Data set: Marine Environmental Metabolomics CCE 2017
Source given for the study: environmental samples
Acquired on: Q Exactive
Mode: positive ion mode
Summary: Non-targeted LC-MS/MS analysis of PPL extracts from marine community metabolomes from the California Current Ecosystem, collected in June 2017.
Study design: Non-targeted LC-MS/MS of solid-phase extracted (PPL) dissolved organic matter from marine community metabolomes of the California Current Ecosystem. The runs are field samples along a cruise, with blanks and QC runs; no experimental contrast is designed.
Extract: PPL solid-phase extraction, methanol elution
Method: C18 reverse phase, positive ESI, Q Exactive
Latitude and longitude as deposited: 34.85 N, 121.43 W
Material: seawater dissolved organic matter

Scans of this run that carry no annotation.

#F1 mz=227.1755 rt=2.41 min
mz 79.0545 intens 1 / mz 96.0808 intens 18 / mz 97.0649 intens 1 / mz 113.1074 intens 3 / mz 114.0914 intens 13 /
mz 115.0754 intens 1 / mz 209.1650 intens 22 / mz 227.1757 intens 100

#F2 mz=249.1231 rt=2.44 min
mz 214.1232 intens 7 / mz 231.0416 intens 4 / mz 231.0830 intens 5 / mz 231.1125 intens 8 / mz 231.1494 intens 100 /
mz 249.1238 intens 92

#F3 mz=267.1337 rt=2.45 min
mz 124.0759 intens 6 / mz 131.0855 intens 4 / mz 133.1014 intens 4 / mz 147.0807 intens 4 / mz 161.0964 intens 5 /
mz 166.1235 intens 6 / mz 177.0916 intens 4 / mz 179.0819 intens 4 / mz 191.1179 intens 5 / mz 221.1323 intens 7 /
mz 222.1129 intens 5 / mz 231.1143 intens 10 / mz 235.1078 intens 7 / mz 235.1447 intens 4 / mz 249.0907 intens 8 /
mz 249.1237 intens 33 / mz 250.1074 intens 7 / mz 267.1345 intens 100

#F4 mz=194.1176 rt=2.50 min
mz 107.0494 intens 2 / mz 134.0964 intens 2 / mz 135.0441 intens 34 / mz 136.0760 intens 2 / mz 148.0759 intens 2 /
mz 162.0915 intens 6 / mz 166.0860 intens 2 / mz 170.9732 intens 3 / mz 176.0697 intens 3 / mz 176.1070 intens 5 /
mz 181.0738 intens 2 / mz 194.1178 intens 100

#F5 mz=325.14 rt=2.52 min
mz 140.0707 intens 8 / mz 205.0852 intens 7 / mz 218.1175 intens 8 / mz 233.0783 intens 7 / mz 235.1446 intens 7 /
mz 261.1201 intens 10 / mz 262.1075 intens 10 / mz 263.1394 intens 7 / mz 265.1179 intens 7 / mz 279.0855 intens 6 /
mz 279.1337 intens 22 / mz 280.1161 intens 7 / mz 289.1156 intens 13 / mz 290.1032 intens 7 / mz 307.0896 intens 14 /
mz 307.1281 intens 52 / mz 308.1103 intens 13 / mz 325.1397 intens 100

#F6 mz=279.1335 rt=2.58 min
mz 122.0713 intens 2 / mz 124.0759 intens 2 / mz 145.1016 intens 2 / mz 163.0869 intens 5 / mz 165.1137 intens 2 /
mz 173.0960 intens 3 / mz 187.0755 intens 2 / mz 205.0862 intens 2 / mz 219.1133 intens 2 / mz 233.1307 intens 4 /
mz 234.1134 intens 3 / mz 235.1429 intens 3 / mz 247.1080 intens 4 / mz 261.0869 intens 6 / mz 261.1232 intens 22 /
mz 262.1080 intens 3 / mz 262.1436 intens 3 / mz 279.1354 intens 100

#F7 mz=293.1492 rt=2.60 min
mz 125.0597 intens 3 / mz 131.0859 intens 2 / mz 157.0862 intens 16 / mz 159.0806 intens 2 / mz 216.1233 intens 9 /
mz 231.1133 intens 2 / mz 231.1497 intens 2 / mz 233.0913 intens 2 / mz 247.1071 intens 3 / mz 247.1454 intens 7 /
mz 248.0924 intens 2 / mz 257.1273 intens 2 / mz 261.1235 intens 4 / mz 275.1020 intens 8 / mz 275.1389 intens 16 /
mz 276.0872 intens 2 / mz 276.1233 intens 2 / mz 293.1504 intens 100

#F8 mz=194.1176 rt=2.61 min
mz 107.0493 intens 3 / mz 134.0965 intens 2 / mz 135.0441 intens 33 / mz 136.0762 intens 2 / mz 162.0916 intens 5 /
mz 166.0863 intens 2 / mz 166.1230 intens 2 / mz 170.9733 intens 2 / mz 176.0703 intens 2 / mz 176.1071 intens 4 /
mz 181.0735 intens 5 / mz 194.1180 intens 100

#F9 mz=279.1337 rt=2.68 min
mz 122.0710 intens 3 / mz 124.0759 intens 2 / mz 163.0869 intens 26 / mz 165.1137 intens 3 / mz 173.0963 intens 2 /
mz 190.1233 intens 2 / mz 202.1234 intens 4 / mz 216.1025 intens 2 / mz 217.1340 intens 4 / mz 219.1139 intens 2 /
mz 233.1317 intens 4 / mz 235.1449 intens 3 / mz 247.1095 intens 3 / mz 261.0869 intens 4 / mz 261.1235 intens 16 /
mz 262.1074 intens 4 / mz 262.1438 intens 5 / mz 279.1360 intens 100

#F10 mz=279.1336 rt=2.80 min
mz 122.0714 intens 5 / mz 124.0758 intens 3 / mz 159.0806 intens 3 / mz 165.1142 intens 6 / mz 173.0959 intens 3 /
mz 190.1227 intens 3 / mz 192.1255 intens 3 / mz 216.1024 intens 3 / mz 217.1334 intens 3 / mz 233.1324 intens 5 /
mz 234.1125 intens 3 / mz 235.1445 intens 4 / mz 247.1083 intens 3 / mz 261.0876 intens 5 / mz 261.1234 intens 22 /
mz 261.1593 intens 5 / mz 262.1069 intens 5 / mz 279.1365 intens 100

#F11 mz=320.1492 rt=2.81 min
mz 96.0809 intens 2 / mz 202.1229 intens 6 / mz 202.1591 intens 3 / mz 230.1542 intens 52 / mz 240.1394 intens 3 /
mz 246.1482 intens 5 / mz 256.1338 intens 3 / mz 258.1488 intens 20 / mz 274.1117 intens 3 / mz 276.1595 intens 9 /
mz 302.1112 intens 4 / mz 302.1421 intens 5 / mz 302.1761 intens 3 / mz 303.1330 intens 3 / mz 320.1500 intens 100

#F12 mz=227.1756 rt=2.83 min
mz 83.0857 intens 4 / mz 100.1122 intens 100 / mz 209.1651 intens 31 / mz 227.1758 intens 46
